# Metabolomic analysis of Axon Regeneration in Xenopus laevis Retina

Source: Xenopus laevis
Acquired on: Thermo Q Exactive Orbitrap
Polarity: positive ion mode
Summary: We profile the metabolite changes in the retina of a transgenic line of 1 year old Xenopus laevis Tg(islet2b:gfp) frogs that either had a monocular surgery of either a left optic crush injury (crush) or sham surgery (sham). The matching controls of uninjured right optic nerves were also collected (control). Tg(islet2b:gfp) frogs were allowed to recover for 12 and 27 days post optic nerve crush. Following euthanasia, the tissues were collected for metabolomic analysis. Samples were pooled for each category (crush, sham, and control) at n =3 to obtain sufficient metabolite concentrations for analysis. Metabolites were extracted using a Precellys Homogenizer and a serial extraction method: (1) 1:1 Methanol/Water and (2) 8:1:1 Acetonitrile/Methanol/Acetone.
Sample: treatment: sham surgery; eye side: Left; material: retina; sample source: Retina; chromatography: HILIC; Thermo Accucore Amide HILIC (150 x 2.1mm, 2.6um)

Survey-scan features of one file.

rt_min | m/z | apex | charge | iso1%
2.47 | 541.260 | 3.0e5 | - | -
2.47 | 272.294 | 2.9e5 | - | -
2.47 | 388.392 | 2.6e5 | - | -
2.47 | 669.416 | 2.6e5 | - | -
2.47 | 85.076 | 2.4e5 | - | -
2.47 | 523.321 | 2.4e5 | - | -
2.47 | 90.092 | 2.3e5 | - | -
2.47 | 172.133 | 2.2e5 | - | -
2.47 | 186.995 | 2.0e5 | - | -
2.47 | 240.268 | 1.8e5 | - | -
2.47 | 174.185 | 1.7e5 | - | -
2.47 | 753.516 | 1.6e5 | - | -
2.47 | 415.339 | 1.6e5 | - | -
2.47 | 200.237 | 1.6e5 | - | -
2.47 | 525.287 | 1.5e5 | - | -
2.47 | 830.500 | 1.4e5 | - | -
2.47 | 840.565 | 1.3e5 | - | -
2.47 | 388.089 | 1.3e5 | - | -
2.47 | 657.396 | 1.3e5 | - | -
2.47 | 159.112 | 1.2e5 | - | -
2.47 | 75.094 | 1.2e5 | - | -
2.47 | 303.141 | 1.2e5 | - | -
2.47 | 747.403 | 1.2e5 | - | -
2.47 | 209.201 | 1.2e5 | - | -
2.47 | 569.313 | 1.2e5 | - | -
2.56 | 285.289 | 1.6e6 | - | -
2.56 | 212.149 | 1.5e6 | - | -
2.56 | 240.180 | 1.5e6 | - | -
2.56 | 449.286 | 1.5e6 | - | -
2.56 | 127.123 | 1.5e6 | - | -
2.56 | 537.338 | 1.5e6 | 1 | 20
2.56 | 685.390 | 1.5e6 | 1 | 37
2.56 | 81.988 | 1.5e6 | - | -
2.56 | 121.016 | 1.5e6 | - | -
2.56 | 153.138 | 1.5e6 | - | -
2.56 | 195.149 | 1.4e6 | - | -
2.56 | 285.327 | 1.4e6 | 1 | 19
2.56 | 338.260 | 1.4e6 | - | -
2.56 | 91.054 | 1.4e6 | - | -
2.56 | 675.325 | 1.4e6 | 1 | 46
2.56 | 233.078 | 1.4e6 | - | -
2.56 | 371.091 | 1.4e6 | 1 | 23
2.56 | 94.065 | 1.3e6 | - | -
2.56 | 509.286 | 1.3e6 | 1 | 35
2.56 | 302.283 | 1.3e6 | - | -
2.56 | 270.315 | 1.3e6 | - | -
2.56 | 497.234 | 1.3e6 | - | -
2.56 | 416.284 | 1.3e6 | - | -
2.56 | 374.340 | 1.2e6 | 1 | 7
2.56 | 195.122 | 1.2e6 | - | -
2.56 | 296.242 | 1.2e6 | - | -
2.56 | 336.273 | 1.2e6 | - | -
2.56 | 719.351 | 1.2e6 | 1 | 40
2.56 | 271.274 | 1.2e6 | - | -
2.56 | 472.362 | 1.2e6 | 1 | 46
2.56 | 481.260 | 1.2e6 | - | -
2.56 | 251.185 | 1.2e6 | - | -
2.56 | 277.104 | 1.2e6 | - | -
2.56 | 312.361 | 1.2e6 | - | -
2.56 | 101.108 | 1.1e6 | - | -
2.56 | 97.076 | 1.1e6 | - | -
2.56 | 330.314 | 1.1e6 | - | -
2.56 | 129.138 | 1.1e6 | - | -
2.56 | 414.335 | 1.1e6 | - | -
2.56 | 121.974 | 1.1e6 | - | -
2.56 | 258.278 | 1.1e6 | - | -
2.56 | 114.128 | 1.1e6 | - | -
2.56 | 483.247 | 1.1e6 | - | -
2.56 | 368.351 | 1.0e6 | - | -
2.56 | 188.164 | 1.0e6 | - | -
2.56 | 742.448 | 1.0e6 | 1 | 43
2.56 | 106.065 | 1.0e6 | - | -
2.56 | 581.364 | 1.0e6 | 1 | 34
2.56 | 499.221 | 1.0e6 | - | -
2.56 | 478.291 | 9.9e5 | 1 | 38
2.56 | 387.086 | 9.8e5 | - | -
2.56 | 506.323 | 9.6e5 | 1 | 33
2.56 | 108.081 | 9.6e5 | - | -
2.56 | 340.320 | 9.5e5 | - | -
2.56 | 158.154 | 9.5e5 | - | -
2.56 | 280.299 | 9.2e5 | - | -
2.56 | 268.211 | 9.0e5 | - | -
2.56 | 150.127 | 8.8e5 | - | -
2.56 | 71.082 | 8.7e5 | - | -
2.56 | 102.055 | 8.6e5 | - | -
2.56 | 773.443 | 8.6e5 | - | -
2.56 | 71.073 | 8.5e5 | - | -
2.56 | 763.377 | 8.5e5 | - | -
2.56 | 239.148 | 8.4e5 | - | -
2.56 | 729.416 | 8.4e5 | - | -
2.56 | 228.232 | 8.4e5 | - | -
2.56 | 255.156 | 8.3e5 | - | -
2.56 | 516.388 | 8.2e5 | - | -
2.56 | 299.305 | 8.2e5 | - | -
2.56 | 615.325 | 7.9e5 | - | -
2.56 | 155.154 | 7.9e5 | - | -
2.56 | 90.977 | 7.9e5 | - | -
2.56 | 564.357 | 7.9e5 | - | -
2.56 | 560.414 | 7.7e5 | - | -
2.56 | 172.979 | 7.6e5 | - | -
2.56 | 405.052 | 7.6e5 | - | -
2.56 | 144.138 | 7.5e5 | - | -
2.56 | 752.513 | 7.4e5 | 1 | 11
2.56 | 659.351 | 7.4e5 | - | -
2.56 | 193.133 | 7.1e5 | - | -
2.56 | 193.181 | 7.0e5 | - | -
2.56 | 625.390 | 6.9e5 | 1 | 5
2.56 | 465.260 | 6.9e5 | - | -
2.56 | 173.078 | 6.8e5 | - | -
2.56 | 122.096 | 6.8e5 | - | -
2.56 | 87.094 | 6.8e5 | - | -
2.56 | 495.089 | 6.8e5 | - | -
2.56 | 172.169 | 6.8e5 | - | -
2.56 | 146.980 | 6.7e5 | - | -
2.56 | 155.117 | 6.6e5 | - | -
2.56 | 350.166 | 6.6e5 | - | -
2.56 | 786.474 | 6.4e5 | - | -
2.56 | 434.265 | 6.3e5 | - | -
2.56 | 405.260 | 6.2e5 | - | -
2.56 | 541.261 | 6.2e5 | - | -
2.56 | 272.294 | 6.0e5 | - | -
2.56 | 460.310 | 6.0e5 | - | -
2.56 | 82.053 | 5.9e5 | - | -
2.56 | 136.112 | 5.8e5 | - | -
2.56 | 115.123 | 5.8e5 | - | -
2.56 | 326.252 | 5.7e5 | - | -
2.56 | 254.283 | 5.7e5 | - | -
2.56 | 571.299 | 5.6e5 | - | -
2.56 | 479.094 | 5.6e5 | - | -
2.56 | 428.336 | 5.6e5 | - | -
2.56 | 174.148 | 5.6e5 | - | -
2.56 | 120.081 | 5.6e5 | - | -
2.56 | 391.192 | 5.5e5 | - | -
2.56 | 400.304 | 5.5e5 | - | -
2.56 | 230.247 | 5.4e5 | - | -
2.56 | 250.201 | 5.4e5 | - | -
2.56 | 389.250 | 5.4e5 | - | -
2.56 | 200.200 | 5.4e5 | - | -
2.56 | 550.349 | 5.2e5 | - | -
2.56 | 334.286 | 5.2e5 | - | -
2.56 | 205.191 | 5.2e5 | - | -
2.56 | 807.403 | 5.1e5 | - | -
2.56 | 202.180 | 5.0e5 | - | -
2.56 | 183.162 | 5.0e5 | - | -
2.56 | 462.296 | 5.0e5 | - | -
2.56 | 347.130 | 5.0e5 | - | -
2.56 | 214.216 | 4.9e5 | - | -
2.56 | 439.221 | 4.9e5 | - | -
2.56 | 283.174 | 4.9e5 | - | -
2.56 | 114.066 | 4.9e5 | - | -
2.56 | 117.102 | 4.9e5 | - | -
2.56 | 340.393 | 4.8e5 | - | -
2.56 | 485.244 | 4.8e5 | - | -
2.56 | 252.143 | 4.7e5 | - | -
2.56 | 242.247 | 4.7e5 | - | -
2.56 | 608.383 | 4.6e5 | - | -
2.56 | 796.540 | 4.6e5 | - | -
2.56 | 240.966 | 4.6e5 | - | -
2.56 | 85.076 | 4.5e5 | - | -
2.56 | 394.322 | 4.5e5 | - | -
2.56 | 585.287 | 4.5e5 | - | -
2.56 | 316.320 | 4.5e5 | - | -
2.56 | 604.439 | 4.3e5 | - | -
2.56 | 226.951 | 4.3e5 | - | -
2.56 | 817.468 | 4.3e5 | - | -
2.56 | 91.054 | 4.3e5 | - | -
2.56 | 356.315 | 4.2e5 | - | -
2.56 | 212.200 | 4.2e5 | - | -
2.56 | 340.257 | 4.1e5 | - | -
2.56 | 376.356 | 4.1e5 | - | -
2.56 | 277.077 | 4.0e5 | - | -
2.56 | 294.279 | 4.0e5 | - | -
2.56 | 354.284 | 4.0e5 | - | -
2.56 | 669.416 | 3.9e5 | - | -
2.56 | 703.377 | 3.9e5 | - | -
2.56 | 342.101 | 3.9e5 | - | -
2.56 | 222.169 | 3.9e5 | - | -
2.56 | 110.071 | 3.8e5 | - | -
2.56 | 550.627 | 3.8e5 | - | -
2.56 | 340.356 | 3.7e5 | - | -
2.56 | 106.086 | 3.7e5 | - | -
2.56 | 425.286 | 3.7e5 | - | -
2.56 | 276.268 | 3.7e5 | - | -
2.56 | 468.388 | 3.6e5 | - | -
2.56 | 511.084 | 3.6e5 | - | -
2.56 | 90.092 | 3.5e5 | - | -
2.56 | 119.085 | 3.4e5 | - | -
2.56 | 97.040 | 3.4e5 | - | -
2.56 | 301.074 | 3.4e5 | - | -
2.56 | 403.192 | 3.4e5 | - | -
2.56 | 460.274 | 3.3e5 | - | -
2.56 | 206.102 | 3.3e5 | - | -
2.56 | 525.286 | 3.3e5 | - | -
2.56 | 291.215 | 3.3e5 | - | -
2.56 | 474.290 | 3.2e5 | - | -
2.56 | 176.143 | 3.2e5 | - | -
2.56 | 140.068 | 3.1e5 | - | -
2.56 | 156.042 | 3.1e5 | - | -
2.56 | 134.096 | 3.1e5 | - | -
2.56 | 278.232 | 3.0e5 | - | -
2.56 | 210.133 | 3.0e5 | - | -
2.56 | 713.442 | 3.0e5 | - | -
2.56 | 407.049 | 2.9e5 | - | -
2.56 | 169.169 | 2.8e5 | - | -
2.56 | 386.237 | 2.8e5 | - | -
2.56 | 526.429 | 2.8e5 | - | -
2.56 | 99.092 | 2.7e5 | - | -
2.56 | 163.001 | 2.6e5 | - | -
2.56 | 200.237 | 2.6e5 | - | -
2.56 | 600.466 | 2.5e5 | - | -
2.56 | 181.169 | 2.5e5 | - | -
2.66 | 115.123 | 2.5e5 | - | -
2.66 | 564.357 | 1.7e5 | - | -
2.66 | 433.282 | 1.7e5 | - | -
2.66 | 195.149 | 1.6e5 | - | -
2.70 | 203.175 | 6.2e5 | - | -
2.70 | 118.086 | 5.0e5 | - | -
2.70 | 313.197 | 4.0e5 | - | -
2.70 | 284.324 | 3.3e5 | - | -
2.70 | 208.117 | 3.1e5 | - | -
2.70 | 215.125 | 2.7e5 | - | -
2.70 | 312.289 | 2.6e5 | - | -
2.70 | 212.149 | 2.1e5 | - | -
2.70 | 472.362 | 2.0e5 | - | -
2.70 | 144.982 | 1.8e5 | - | -
2.70 | 296.242 | 1.8e5 | - | -
2.70 | 127.123 | 1.5e5 | - | -
2.70 | 368.288 | 1.3e5 | - | -
2.75 | 79.990 | 1.5e5 | - | -
2.91 | 360.361 | 1.1e6 | 1 | 30
2.91 | 146.117 | 9.7e5 | 1 | 9
2.91 | 286.337 | 8.7e5 | - | -
2.91 | 233.200 | 8.4e5 | - | -
2.91 | 88.112 | 7.6e5 | 1 | 6
2.91 | 344.227 | 7.1e5 | 1 | 15
2.91 | 257.302 | 6.7e5 | - | -
2.91 | 388.253 | 6.6e5 | 1 | 15
2.91 | 125.107 | 6.0e5 | 1 | 10
2.91 | 299.313 | 5.2e5 | 1 | 9
2.91 | 532.383 | 5.1e5 | 1 | 32
2.91 | 576.409 | 5.1e5 | 1 | 29
2.91 | 432.279 | 5.0e5 | 1 | 22
2.91 | 300.201 | 5.0e5 | 1 | 10
2.91 | 620.435 | 4.5e5 | 1 | 34
2.91 | 305.156 | 3.9e5 | - | -
2.91 | 476.305 | 3.9e5 | 1 | 15
2.91 | 353.144 | 3.9e5 | 1 | 27
2.91 | 328.232 | 3.3e5 | 1 | 14
2.91 | 349.182 | 3.3e5 | 1 | 15
2.91 | 488.356 | 3.2e5 | - | -
2.91 | 664.461 | 3.2e5 | 1 | 33
2.91 | 320.288 | 3.1e5 | - | -
2.91 | 326.377 | 3.0e5 | 1 | 27
2.91 | 353.185 | 3.0e5 | 1 | 10
2.91 | 256.175 | 2.6e5 | 1 | 15
2.91 | 261.130 | 2.6e5 | 1 | 14
2.91 | 610.370 | 2.5e5 | 1 | 36
2.91 | 240.180 | 2.5e5 | 1 | 9
2.91 | 318.278 | 2.5e5 | - | -
2.91 | 313.320 | 2.5e5 | - | -
2.91 | 284.338 | 2.5e5 | - | -
2.91 | 393.208 | 2.4e5 | 1 | 17
2.91 | 566.344 | 2.4e5 | 1 | 36
2.91 | 319.294 | 2.4e5 | 1 | 9
2.91 | 308.242 | 2.2e5 | - | -
2.91 | 372.258 | 2.2e5 | - | -
2.91 | 654.396 | 2.2e5 | 1 | 33
2.91 | 708.487 | 2.1e5 | 1 | 40
2.91 | 368.424 | 2.1e5 | - | -
2.91 | 366.291 | 2.0e5 | 1 | 17
2.91 | 520.331 | 2.0e5 | - | -
2.91 | 337.145 | 2.0e5 | 1 | 17
2.91 | 242.283 | 1.8e5 | 1 | 18
2.91 | 277.113 | 1.7e5 | - | -
2.91 | 296.242 | 1.7e5 | 1 | 10
2.91 | 437.234 | 1.7e5 | 1 | 23
2.91 | 123.079 | 1.6e5 | - | -
2.91 | 444.330 | 1.6e5 | - | -
2.91 | 416.284 | 1.5e5 | 1 | 25
2.91 | 522.317 | 1.5e5 | 1 | 38
2.91 | 698.422 | 1.4e5 | 1 | 37
2.91 | 97.076 | 1.4e5 | - | -
2.91 | 331.208 | 1.4e5 | - | -
2.91 | 348.325 | 1.3e5 | - | -
2.91 | 493.312 | 1.3e5 | 1 | 23
2.91 | 116.107 | 1.2e5 | - | -
2.93 | 83.061 | 1.5e6 | 1 | 5
2.93 | 105.110 | 7.6e5 | - | -
2.93 | 79.990 | 7.0e5 | - | -
2.93 | 69.045 | 2.9e5 | - | -
2.93 | 87.092 | 1.7e5 | - | -
2.93 | 81.045 | 1.6e5 | - | -
2.93 | 284.321 | 1.4e5 | - | -
3.00 | 146.117 | 1.5e6 | 1 | 6
3.00 | 352.181 | 1.2e6 | - | -
3.00 | 305.302 | 1.1e6 | 1 | 13
3.00 | 279.092 | 1.1e6 | 1 | 19
3.00 | 318.291 | 9.7e5 | - | -
3.00 | 300.325 | 9.1e5 | 1 | 18
3.00 | 113.107 | 8.6e5 | 1 | 8
3.00 | 282.315 | 5.7e5 | 1 | 19
3.00 | 167.154 | 5.3e5 | 1 | 14
3.00 | 346.309 | 5.1e5 | 1 | 21
3.00 | 263.088 | 4.7e5 | 1 | 14
3.00 | 228.268 | 4.1e5 | - | -
3.00 | 324.150 | 4.0e5 | 1 | 23
3.00 | 273.166 | 3.9e5 | 1 | 14
3.00 | 217.104 | 3.3e5 | 1 | 12
3.00 | 203.175 | 3.3e5 | - | -
3.00 | 118.123 | 3.1e5 | 1 | 8
3.00 | 118.086 | 2.7e5 | - | -
3.00 | 208.117 | 2.4e5 | - | -
3.00 | 132.102 | 2.4e5 | - | -
3.00 | 195.149 | 2.3e5 | 1 | 10
3.00 | 314.304 | 2.3e5 | - | -
3.00 | 313.197 | 2.3e5 | 1 | 33
3.00 | 285.327 | 2.1e5 | 1 | 20
3.00 | 285.289 | 2.1e5 | - | -
3.00 | 270.278 | 2.0e5 | 1 | 20
3.00 | 258.278 | 1.8e5 | - | -
3.00 | 116.107 | 1.7e5 | - | -
3.00 | 336.273 | 1.7e5 | - | -
3.00 | 312.289 | 1.7e5 | - | -
3.00 | 215.125 | 1.6e5 | - | -
3.00 | 338.260 | 1.6e5 | 1 | 27
3.00 | 299.305 | 1.5e5 | 1 | 24
3.00 | 271.273 | 1.5e5 | 1 | 12
3.00 | 193.133 | 1.4e5 | - | -
3.00 | 234.204 | 1.3e5 | - | -
3.00 | 71.082 | 1.3e5 | - | -
3.00 | 155.117 | 1.3e5 | - | -
3.00 | 641.364 | 1.2e5 | - | -
3.00 | 365.156 | 1.2e5 | - | -
3.00 | 119.118 | 1.2e5 | - | -
3.01 | 79.990 | 5.6e5 | - | -
3.01 | 87.100 | 4.0e5 | - | -
3.01 | 95.061 | 2.5e5 | - | -
3.20 | 83.061 | 1.1e6 | - | -
3.20 | 146.117 | 5.2e5 | 1 | 10
3.20 | 113.107 | 4.1e5 | 1 | 9
3.20 | 125.107 | 3.8e5 | - | -
3.20 | 282.315 | 2.7e5 | 1 | 23
3.20 | 203.175 | 1.3e5 | - | -
3.20 | 284.338 | 1.2e5 | - | -
3.26 | 105.042 | 1.4e6 | 1 | 4
3.26 | 88.112 | 5.4e5 | 1 | 7
3.26 | 79.990 | 4.8e5 | - | -
3.40 | 300.325 | 1.5e6 | 1 | 22
3.40 | 279.092 | 1.5e6 | 1 | 18
3.40 | 125.107 | 1.2e6 | 1 | 6
3.40 | 233.200 | 1.1e6 | 1 | 14
3.40 | 113.107 | 1.0e6 | 1 | 5
3.40 | 139.123 | 1.0e6 | 1 | 8
3.40 | 88.112 | 1.0e6 | 1 | 5
3.40 | 360.361 | 9.9e5 | 1 | 26
3.40 | 141.138 | 9.6e5 | 1 | 8
3.40 | 318.291 | 9.5e5 | 1 | 24
3.40 | 282.315 | 6.9e5 | 1 | 21
3.40 | 167.154 | 6.9e5 | 1 | 10
3.40 | 111.092 | 6.7e5 | 1 | 7
3.40 | 130.159 | 6.5e5 | - | -
3.40 | 263.088 | 6.2e5 | 1 | 21
3.40 | 344.227 | 5.8e5 | 1 | 13
3.40 | 285.289 | 5.8e5 | 1 | 17
3.40 | 273.166 | 5.5e5 | 1 | 11
3.40 | 324.150 | 5.3e5 | 1 | 24
3.40 | 313.320 | 5.3e5 | 1 | 18
3.40 | 102.128 | 5.3e5 | 1 | 6
3.40 | 69.045 | 5.1e5 | - | -
3.40 | 353.144 | 5.0e5 | 1 | 24
3.40 | 195.149 | 5.0e5 | 1 | 10
3.40 | 228.268 | 4.9e5 | 1 | 14
3.40 | 79.990 | 4.8e5 | - | -
3.40 | 203.175 | 4.7e5 | 1 | 11
3.40 | 217.104 | 4.6e5 | 1 | 5
3.40 | 118.123 | 4.6e5 | 1 | 7
3.40 | 346.309 | 4.5e5 | 1 | 26
3.40 | 300.201 | 4.4e5 | 1 | 10
3.40 | 305.156 | 4.3e5 | 1 | 18
3.40 | 532.382 | 4.2e5 | 1 | 29
3.40 | 271.273 | 4.2e5 | 1 | 20
3.40 | 97.076 | 4.2e5 | - | -
3.40 | 576.409 | 4.1e5 | - | -
3.40 | 87.092 | 4.0e5 | - | -
3.40 | 314.304 | 3.9e5 | 1 | 21
3.40 | 118.086 | 3.9e5 | - | -
3.40 | 299.305 | 3.6e5 | 1 | 17
3.40 | 620.435 | 3.6e5 | - | -
3.40 | 208.117 | 3.4e5 | - | -
3.40 | 182.190 | 3.4e5 | - | -
3.40 | 261.130 | 3.2e5 | - | -
3.40 | 349.182 | 3.1e5 | 1 | 12
3.40 | 318.278 | 3.1e5 | 1 | 20
3.40 | 81.045 | 3.0e5 | - | -
3.40 | 313.197 | 3.0e5 | 1 | 19
3.40 | 328.232 | 3.0e5 | 1 | 10
3.40 | 95.061 | 2.9e5 | - | -
3.40 | 132.102 | 2.9e5 | - | -
3.40 | 240.180 | 2.9e5 | 1 | 10
3.40 | 664.461 | 2.8e5 | 1 | 33
